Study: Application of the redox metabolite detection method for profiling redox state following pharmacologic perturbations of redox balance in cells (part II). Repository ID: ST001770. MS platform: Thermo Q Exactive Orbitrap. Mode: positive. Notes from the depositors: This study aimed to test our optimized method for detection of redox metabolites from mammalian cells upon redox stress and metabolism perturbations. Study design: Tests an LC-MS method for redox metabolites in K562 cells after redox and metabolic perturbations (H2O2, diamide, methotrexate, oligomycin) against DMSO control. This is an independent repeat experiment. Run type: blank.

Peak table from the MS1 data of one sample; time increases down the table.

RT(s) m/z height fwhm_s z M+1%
706 526.430 2.5e4 11 - -
706 204.087 2.5e4 20 - -
706 227.200 2.2e4 39 - -
708 113.060 4.1e4 20 - -
708 285.181 3.3e4 13 - -
708 280.162 3.1e4 22 - -
708 222.952 2.9e4 24 - -
708 263.145 2.7e4 11 - -
708 136.075 2.6e4 9 - -
708 352.320 2.5e4 9 - -
708 260.879 2.3e4 9 - -
708 332.184 1.8e4 9 - -
710 100.039 2.7e4 46 - -
710 213.184 2.7e4 9 - -
710 180.101 2.6e4 9 - -
710 202.122 2.5e4 20 - -
712 148.172 3.0e4 68 - -
712 111.117 2.2e4 15 - -
712 188.129 2.0e4 9 - -
715 445.119 3.7e4 35 - -
715 277.179 3.3e4 13 - -
715 174.992 3.3e4 15 - -
715 215.157 3.1e4 9 - -
715 194.154 2.6e4 9 - -
715 115.123 2.6e4 11 - -
715 187.133 2.1e4 11 - -
717 444.331 3.4e4 37 - -
717 272.258 2.9e4 42 - -
717 247.165 2.7e4 11 - -
717 235.080 2.6e4 11 - -
717 139.075 2.4e4 13 - -
717 251.046 2.1e4 9 - -
719 332.998 2.2e4 9 - -
719 166.975 2.2e4 13 - -
719 179.063 2.1e4 13 - -
719 219.983 1.8e4 9 - -
721 180.102 3.7e4 22 - -
721 181.122 3.2e4 44 - -
721 122.970 2.4e4 11 - -
721 175.119 2.2e4 9 - -
721 121.101 2.2e4 9 - -
721 252.159 2.0e4 9 - -
723 210.196 4.2e4 48 - -
723 113.115 3.5e4 70 - -
723 256.175 3.1e4 57 - -
723 283.174 3.0e4 11 - -
723 157.133 2.6e4 11 - -
723 223.096 2.4e4 9 - -
723 476.197 2.2e4 9 - -
723 312.227 2.0e4 13 - -
723 332.184 1.8e4 9 - -
726 238.888 4.0e4 22 - -
726 218.984 3.5e4 22 - -
726 357.282 3.4e4 44 - -
726 482.404 3.3e4 35 - -
726 194.154 3.3e4 22 - -
726 212.143 3.3e4 9 - -
726 153.127 3.3e4 22 - -
726 206.066 3.2e4 33 - -
726 240.956 3.2e4 22 - -
726 204.226 3.0e4 20 - -
726 185.117 2.9e4 26 - -
726 304.175 2.9e4 31 - -
726 204.087 2.8e4 11 - -
726 83.014 2.6e4 15 - -
726 238.143 2.4e4 13 - -
726 364.136 2.3e4 9 - -
726 289.247 2.0e4 13 - -
728 218.974 3.6e4 24 - -
728 239.922 3.4e4 22 - -
728 257.150 3.3e4 20 - -
728 197.153 3.3e4 72 - -
728 135.080 3.1e4 18 - -
728 336.325 2.9e4 37 - -
728 582.271 2.8e4 11 - -
728 183.138 2.5e4 13 - -
728 130.086 2.5e4 15 - -
728 158.117 2.1e4 13 - -
728 162.099 2.0e4 13 - -
730 198.896 3.7e4 22 - -
730 101.060 3.0e4 61 - -
730 226.137 2.8e4 28 - -
732 203.955 3.4e4 37 - -
732 217.107 2.7e4 18 - -
732 183.101 2.6e4 20 - -
732 141.138 2.0e4 11 - -
734 212.084 4.0e4 13 - -
734 236.112 2.9e4 46 - -
734 332.998 2.7e4 13 - -
734 464.143 2.7e4 18 - -
734 113.060 2.7e4 15 - -
736 116.070 3.2e4 39 - -
736 620.434 3.0e4 37 - -
736 191.127 3.0e4 13 - -
736 160.181 2.9e4 20 - -
736 179.990 2.8e4 9 - -
736 121.076 2.6e4 11 - -
736 276.179 2.1e4 24 - -
736 260.879 2.0e4 9 - -
739 117.091 4.1e4 455 - -
739 318.901 3.6e4 50 - -
739 215.094 3.0e4 11 - -
739 178.035 2.8e4 35 - -
739 285.181 2.8e4 28 - -
739 312.227 2.5e4 11 - -
739 159.065 2.3e4 18 - -
739 350.325 2.1e4 11 - -
739 570.456 1.7e4 9 - -
741 128.070 3.8e4 44 - -
741 685.200 3.1e4 11 - -
741 233.174 3.0e4 28 - -
741 262.143 2.9e4 22 - -
741 74.060 2.8e4 39 - -
741 167.034 2.5e4 11 - -
741 169.086 2.3e4 9 - -
741 229.199 2.2e4 11 - -
741 147.091 2.2e4 9 - -
741 350.898 2.0e4 15 - -
743 302.868 2.8e4 9 - -
743 252.158 2.2e4 11 - -
743 358.879 2.2e4 20 - -
743 297.959 2.1e4 9 - -
745 341.269 3.4e4 13 - -
745 157.086 2.2e4 9 - -
745 236.164 2.1e4 9 - -
747 250.187 4.1e4 153 - -
747 177.148 4.0e4 39 - -
747 576.409 3.8e4 37 - -
747 256.263 3.7e4 44 - -
747 247.165 3.4e4 22 - -
747 438.378 3.2e4 37 - -
747 89.107 3.2e4 33 - -
747 218.955 3.1e4 18 - -
747 238.897 2.6e4 11 - -
747 388.253 2.6e4 15 - -
747 139.075 2.4e4 11 - -
750 144.065 3.9e4 31 - -
750 125.096 3.8e4 79 - -
750 444.331 3.2e4 33 - -
750 180.102 3.1e4 44 - -
750 145.170 2.8e4 15 - -
750 274.273 2.8e4 18 - -
750 122.970 2.8e4 18 - -
750 138.055 2.7e4 20 - -
750 144.174 2.5e4 20 - -
750 272.258 2.4e4 13 - -
750 371.314 2.3e4 13 - -
750 218.948 2.3e4 9 - -
750 155.070 2.1e4 9 - -
750 235.080 2.0e4 9 - -
752 212.084 3.9e4 9 - -
752 374.902 3.2e4 42 - -
752 178.130 2.9e4 28 - -
752 229.235 2.6e4 22 - -
752 158.081 2.6e4 22 - -
752 532.438 2.4e4 11 - -
752 157.133 2.3e4 9 - -
752 213.184 2.1e4 13 - -
752 179.996 2.1e4 11 - -
752 332.998 1.7e4 9 - -
754 106.086 3.8e4 175 - -
754 174.992 3.3e4 18 - -
754 156.138 3.1e4 31 - -
754 113.060 3.0e4 11 - -
754 758.218 3.0e4 15 - -
754 127.075 2.8e4 15 - -
754 111.091 2.8e4 13 - -
754 290.034 2.7e4 9 - -
754 280.104 2.7e4 18 - -
754 156.102 2.6e4 11 - -
754 212.143 2.5e4 13 - -
754 121.076 2.2e4 11 - -
754 206.066 2.0e4 20 - -
756 159.149 3.3e4 42 - -
756 218.984 3.2e4 26 - -
756 215.094 3.0e4 13 - -
758 184.181 3.5e4 24 - -
758 233.174 3.1e4 35 - -
758 240.918 2.6e4 18 - -
758 239.127 2.6e4 11 - -
758 302.924 2.5e4 11 - -
761 142.086 3.2e4 101 - -
761 357.282 3.2e4 35 - -
761 304.174 2.6e4 42 - -
761 191.127 2.4e4 15 - -
761 440.266 2.1e4 9 - -
763 226.137 3.0e4 18 - -
763 183.101 2.8e4 20 - -
763 582.271 2.7e4 28 - -
763 123.080 2.3e4 13 - -
765 212.164 4.1e4 68 - -
765 663.452 3.7e4 13 - -
765 324.216 2.6e4 15 - -
765 174.112 2.5e4 9 - -
765 166.975 2.4e4 13 - -
765 226.097 2.4e4 13 - -
765 83.014 2.2e4 11 - -
765 221.117 2.2e4 9 - -
767 212.032 4.1e4 50 - -
767 550.216 3.6e4 68 - -
